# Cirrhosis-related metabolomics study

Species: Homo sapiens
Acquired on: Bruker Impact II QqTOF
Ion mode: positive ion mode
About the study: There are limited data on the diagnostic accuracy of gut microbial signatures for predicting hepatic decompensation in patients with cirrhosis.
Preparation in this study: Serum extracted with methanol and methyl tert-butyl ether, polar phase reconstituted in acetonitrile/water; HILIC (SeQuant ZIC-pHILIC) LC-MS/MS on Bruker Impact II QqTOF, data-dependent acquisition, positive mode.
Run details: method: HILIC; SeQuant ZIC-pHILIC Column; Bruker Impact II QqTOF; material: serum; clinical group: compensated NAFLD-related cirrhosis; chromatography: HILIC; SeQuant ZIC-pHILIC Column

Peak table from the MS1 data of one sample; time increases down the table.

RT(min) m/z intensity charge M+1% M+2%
33.99 172.133 6.1e2 - - -
33.99 163.133 5.4e2 - - -
33.99 181.073 5.0e2 - - -
33.99 213.184 4.2e2 - - -
34.05 376.346 7.9e2 - - -
34.05 137.070 7.1e2 - - -
34.05 382.086 4.9e2 - - -
34.05 133.104 4.9e2 - - -
34.06 283.263 7.0e2 - - -
34.06 168.075 6.7e2 - - -
34.09 297.244 6.3e2 - - -
34.09 296.117 5.9e2 - - -
34.09 73.065 5.5e2 - - -
34.09 211.169 5.2e2 - - -
34.09 97.066 4.1e2 - - -
34.11 227.173 5.3e2 - - -
34.11 347.202 5.0e2 - - -
34.15 432.284 7.2e2 - - -
34.20 359.316 1.0e3 - - -
34.20 528.276 3.9e2 - - -
34.27 420.334 8.5e2 - - -
34.27 364.049 7.7e2 - - -
34.27 296.121 6.9e2 - - -
34.29 124.040 5.9e2 - - -
34.29 399.252 5.5e2 - - -
34.29 723.943 5.1e2 - - -
34.29 493.151 4.7e2 - - -
34.29 255.197 4.5e2 - - -
34.29 344.229 7.2e2 - - -
34.29 251.989 7.1e2 - - -
34.32 110.061 6.5e2 - - -
34.32 100.077 4.8e2 - - -
34.33 682.493 5.8e2 - - -
34.36 347.197 6.2e2 - - -
34.36 171.100 4.8e2 - - -
34.36 391.286 4.6e2 - - -
34.36 313.274 4.3e2 - - -
34.37 159.064 6.6e2 - - -
34.39 181.072 6.0e2 - - -
34.39 382.086 5.4e2 - - -
